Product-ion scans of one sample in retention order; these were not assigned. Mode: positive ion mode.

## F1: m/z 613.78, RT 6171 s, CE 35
165.29 17
253.21 28
268.00 25
349.58 15
357.95 10
358.82 10
380.98 29
424.60 20
539.45 22
579.53 12
582.17 62
595.80 100

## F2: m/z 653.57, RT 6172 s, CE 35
201.19 15
244.78 18
275.14 30
306.03 44
327.29 44
350.70 42
383.18 25
420.93 21
429.98 61
449.53 46
453.53 18
471.39 8
568.17 35
570.68 26
600.87 55
609.49 13
635.93 100

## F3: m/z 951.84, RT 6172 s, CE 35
431.01 3
624.50 8
701.62 4
881.76 8
891.77 3
935.92 100
951.77 13

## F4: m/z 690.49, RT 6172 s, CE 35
291.53 91
406.96 65
419.39 31
468.35 59
537.20 60
623.85 42
644.65 43
654.40 59
672.05 35
673.35 100

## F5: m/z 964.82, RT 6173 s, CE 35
505.15 22
567.30 82
689.70 25
697.51 73
729.05 39
732.87 51
896.74 34
904.54 22
965.01 100

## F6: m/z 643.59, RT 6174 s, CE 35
269.13 9
387.36 5
483.18 16
501.36 13
508.33 23
516.09 18
612.43 24
625.22 19
626.60 100
643.88 40

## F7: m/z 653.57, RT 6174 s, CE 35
203.06 20
215.25 22
216.34 15
247.15 21
303.19 15
319.30 18
333.43 30
361.44 17
369.65 20
371.49 16
383.17 100
384.30 14
386.21 14
387.27 16
401.47 32
406.87 28
413.06 21
500.76 16
507.76 39
527.26 19
557.72 13
565.33 44
583.42 58
590.33 13
604.48 15
617.36 23
622.42 53
635.45 67

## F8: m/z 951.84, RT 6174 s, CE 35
266.30 4
431.28 7
577.42 7
591.51 13
753.14 7
855.82 9
935.85 100
951.89 11

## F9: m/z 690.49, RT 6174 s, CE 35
245.38 46
309.30 34
354.17 10
373.42 23
406.33 26
434.76 27
507.47 87
555.82 82
581.90 17
585.64 20
591.39 16
627.57 40
640.79 100
655.06 24
671.50 82
672.79 50
673.60 69
690.60 50

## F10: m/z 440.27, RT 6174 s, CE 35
138.84 11
177.24 15
198.32 15
243.19 21
245.56 39
281.25 25
291.05 23
309.35 20
330.81 16
335.16 13
336.57 23
340.47 18
341.17 15
358.05 8
373.21 16
381.62 9
391.31 37
395.57 7
399.59 17
404.61 30
407.34 16
408.22 85
408.92 55
421.81 71
422.49 100

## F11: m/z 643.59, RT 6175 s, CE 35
209.03 10
281.18 40
286.73 24
337.92 7
355.89 7
377.46 13
391.47 7
393.65 20
433.02 31
433.99 99
455.84 31
456.62 17
475.03 19
593.52 29
594.28 87
625.51 100
627.70 58
643.49 11

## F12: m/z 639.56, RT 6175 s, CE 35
259.07 13
299.20 11
389.59 100
406.69 10
553.10 19
579.31 53
582.75 19
590.58 13
603.27 6
621.43 57
622.16 21
623.99 21

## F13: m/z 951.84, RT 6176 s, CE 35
432.78 16
465.60 15
557.27 12
641.32 14
642.96 5
661.70 11
702.22 6
737.67 34
763.40 7
814.73 8
821.58 7
849.62 14
935.85 100
936.45 26
951.70 17

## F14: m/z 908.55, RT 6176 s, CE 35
399.14 32
521.41 17
624.68 20
625.41 27
695.66 22
737.44 32
787.41 46
794.76 9
840.86 12
858.51 30
891.49 100

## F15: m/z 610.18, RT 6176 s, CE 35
250.85 6
267.26 26
278.21 7
308.33 13
343.28 6
355.29 100
371.18 11
383.03 5
419.41 3
465.55 6
476.92 4
523.50 4
532.62 12
542.40 15
548.18 6
561.42 7
574.77 4
577.22 6
591.54 8
592.41 14

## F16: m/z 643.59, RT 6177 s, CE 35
219.30 15
249.03 18
291.34 15
320.98 77
340.56 91
356.28 11
419.19 50
466.02 36
485.64 14
507.00 76
512.55 63
533.69 22
585.93 50
612.49 69
625.31 55
626.15 55
627.52 100
643.62 64

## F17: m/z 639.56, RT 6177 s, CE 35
186.98 8
201.16 14
206.13 36
219.40 11
269.05 16
289.36 26
304.00 12
317.00 28
389.36 100
390.48 12
437.14 15
438.09 22
461.70 26
475.27 12
513.63 25
603.71 23
621.59 62

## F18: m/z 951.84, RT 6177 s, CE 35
329.23 15
431.54 14
504.82 7
597.40 20
606.76 4
686.99 3
701.75 11
747.24 10
783.78 14
786.35 22
831.37 50
935.13 50
935.93 72
936.98 100

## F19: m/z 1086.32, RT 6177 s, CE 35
368.11 16
819.43 42
874.96 45
1018.93 39
1047.61 36
1067.70 100

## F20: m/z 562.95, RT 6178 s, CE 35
339.15 100
379.42 80
427.13 11
431.38 29
449.44 30
474.03 13
497.43 35
513.46 41
526.76 23
528.02 69

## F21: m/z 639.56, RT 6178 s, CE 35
214.91 8
217.22 14
248.80 13
253.23 11
267.56 6
283.31 18
303.09 6
317.14 8
369.25 14
369.86 8
370.96 11
377.87 7
383.64 7
387.25 7
389.33 100
404.51 8
407.05 25
410.74 9
412.18 6
441.20 19
522.43 6
527.74 11
584.75 17
594.26 11
604.06 8
607.81 12
621.47 52
622.25 9

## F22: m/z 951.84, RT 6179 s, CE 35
277.14 5
310.96 5
359.38 6
379.19 14
431.18 11
477.21 15
504.67 11
529.25 10
567.51 9
611.37 5
637.36 5
655.20 4
670.59 23
697.46 15
701.53 6
702.86 7
759.44 10
782.26 4
831.38 17
834.69 3
857.73 8
892.39 3
893.46 5
903.29 8
934.62 16
935.59 45
936.27 14
937.01 100

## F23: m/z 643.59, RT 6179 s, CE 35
261.20 9
267.24 46
306.12 20
309.25 63
323.70 22
333.22 40
335.51 19
354.25 10
363.31 22
382.73 9
415.57 100
421.51 10
467.66 18
505.93 20
523.48 25
545.41 10
559.51 25
563.61 36
595.21 76
613.37 21
627.07 38

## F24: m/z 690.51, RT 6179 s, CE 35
328.30 11
359.67 100
365.13 9
382.38 42
395.14 9
406.45 70
410.23 50
424.19 10
434.23 16
452.24 29
452.95 11
504.71 37
507.25 17
531.46 26
578.38 51
581.09 46
599.04 16
655.43 16
673.25 71

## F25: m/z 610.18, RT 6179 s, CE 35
213.89 20
220.91 16
248.82 22
266.97 27
287.11 11
339.96 13
355.11 100
365.34 8
389.08 13
451.38 13
463.51 7
479.19 15
521.01 5
551.47 11
579.38 12

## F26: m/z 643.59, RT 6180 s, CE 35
238.31 33
285.01 34
322.29 60
372.96 84
447.31 20
453.75 48
523.85 14
563.23 61
569.31 27
573.27 49
595.47 62
627.18 100

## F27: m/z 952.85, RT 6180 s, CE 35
371.46 22
431.44 21
449.14 5
500.26 4
522.99 4
531.57 11
575.52 12
637.38 8
702.24 22
767.89 9
858.45 12
885.37 8
893.55 14
903.16 13
907.41 6
917.65 15
933.99 11
935.13 71
936.16 36
936.98 100

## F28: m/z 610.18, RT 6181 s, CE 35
251.10 3
267.00 9
269.20 3
281.08 9
355.15 100
371.15 6
389.22 4
390.29 3
415.18 8
529.38 6
539.24 4
591.73 20

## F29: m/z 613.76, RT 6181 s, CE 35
198.17 88
287.19 49
314.02 49
359.01 41
508.78 100
580.00 48
595.38 96
596.32 96

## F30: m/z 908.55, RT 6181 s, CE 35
327.29 28
477.09 78
521.03 60
582.61 26
592.85 39
625.49 17
683.58 33
787.57 63
855.56 15
891.28 100

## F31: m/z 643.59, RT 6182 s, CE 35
227.18 10
336.39 18
351.53 18
437.06 13
456.68 13
467.25 23
509.16 36
523.13 100
549.37 25
552.36 7
572.24 29
577.22 17
579.62 23
609.32 42
613.11 96
613.82 10
626.31 19
626.99 74

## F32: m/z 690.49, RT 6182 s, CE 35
510.65 37
568.13 11
569.24 19
640.69 43
648.53 22
659.56 45
672.82 100

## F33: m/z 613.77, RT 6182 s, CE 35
218.73 12
236.25 24
242.02 34
268.04 38
283.88 17
299.01 10
308.98 63
341.30 23
357.40 100
372.03 29
375.38 12
382.28 24
386.42 13
401.33 10
463.60 22
479.00 50
493.34 9
509.38 16
525.73 21
531.95 15
537.95 21
560.51 10
564.07 52
564.93 66
568.45 31
582.53 14
595.78 58
596.49 32

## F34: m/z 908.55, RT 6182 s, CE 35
265.29 5
329.42 7
373.65 8
433.13 9
589.47 26
593.41 26
663.62 9
683.58 4
697.47 13
713.47 20
737.98 11
758.90 26
762.68 17
773.60 13
784.11 19
787.38 100
847.33 12
850.88 12
862.35 4
875.77 5
891.37 73

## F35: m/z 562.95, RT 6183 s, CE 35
213.42 43
225.33 34
237.29 7
247.20 11
281.91 20
289.23 22
293.25 18
337.52 22
344.91 7
417.34 29
432.48 13
435.21 84
441.40 35
445.25 24
477.55 23
499.10 10
503.32 10
513.35 100
516.85 15
541.30 10
544.73 20
545.44 9

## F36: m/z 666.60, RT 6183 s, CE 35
305.15 100
346.35 30
556.27 62
625.26 32
649.45 58

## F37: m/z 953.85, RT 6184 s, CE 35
361.28 16
478.04 25
491.69 16
640.46 23
671.57 28
702.55 40
703.52 40
710.27 24
936.25 100
936.98 43
938.06 99

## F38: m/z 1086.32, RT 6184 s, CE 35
435.31 100
1037.87 57

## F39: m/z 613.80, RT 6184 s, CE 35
235.15 25
284.60 11
356.07 27
357.07 55
358.27 29
372.24 17
373.92 36
417.46 63
551.23 17
595.21 100
596.24 94

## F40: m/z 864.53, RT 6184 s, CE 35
253.30 9
329.25 19
355.00 7
373.32 48
477.70 8
585.88 7
611.12 11
644.57 17
698.39 15
741.19 10
743.27 50
758.88 15
786.82 34
811.57 10
827.60 6
830.78 7
832.61 26
846.30 7
847.46 100

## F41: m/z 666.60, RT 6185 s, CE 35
193.22 8
243.11 17
369.06 8
439.49 10
471.65 13
515.86 8
564.83 10
596.36 54
618.77 7
623.56 20
649.74 100
650.35 12

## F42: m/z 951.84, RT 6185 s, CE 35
374.16 26
397.28 47
433.35 41
478.31 32
490.77 15
700.60 31
715.54 46
831.14 37
859.22 29
886.67 16
935.78 9
937.84 100

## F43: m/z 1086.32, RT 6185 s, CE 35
386.55 24
518.06 100
603.59 34
951.34 11

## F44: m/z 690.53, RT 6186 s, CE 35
268.86 53
397.11 52
443.48 55
573.62 24
599.26 40
601.63 36
672.82 100
690.69 56

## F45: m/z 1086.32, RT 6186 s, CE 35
355.07 97
416.00 45
429.18 91
466.97 100
720.09 71
1030.91 46
1069.67 95

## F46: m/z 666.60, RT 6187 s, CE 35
237.07 60
357.22 15
439.18 15
581.40 18
625.36 22
633.39 42
649.71 100
650.59 34

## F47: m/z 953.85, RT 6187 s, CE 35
251.50 13
329.42 20
356.34 9
371.03 15
430.74 18
432.50 22
446.22 23
466.15 34
594.42 27
692.32 46
728.20 17
739.90 11
744.48 11
865.44 51
870.07 17
886.30 9
892.18 21
937.82 100
954.03 33

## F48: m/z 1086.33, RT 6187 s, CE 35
292.94 24
356.16 53
562.18 51
672.74 60
859.51 46
1005.67 100
1020.74 74
1028.08 29
1034.62 52
1069.67 78

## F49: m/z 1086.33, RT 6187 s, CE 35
387.45 83
837.49 56
983.94 100
1037.68 76

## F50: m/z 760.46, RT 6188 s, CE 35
237.27 9
309.50 17
327.56 17
353.59 11
365.44 19
373.26 15
507.30 24
550.93 9
637.36 53
638.92 45
649.41 9
655.29 9
665.35 24
684.63 26
699.32 7
743.07 100
743.70 12

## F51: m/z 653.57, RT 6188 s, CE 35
187.07 8
195.40 7
201.16 37
217.14 17
265.30 6
313.17 16
319.32 15
333.43 11
369.48 10
383.39 27
385.78 27
400.83 23
401.50 17
402.91 8
405.43 17
480.16 6
483.18 13
492.62 14
533.26 34
545.56 6
555.65 17
561.74 10
584.32 15
587.62 9
605.13 15
623.05 7
636.30 100
636.95 72

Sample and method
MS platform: LTQ-FT (Thermo Fisher Scientific)
This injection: blank injection
Study: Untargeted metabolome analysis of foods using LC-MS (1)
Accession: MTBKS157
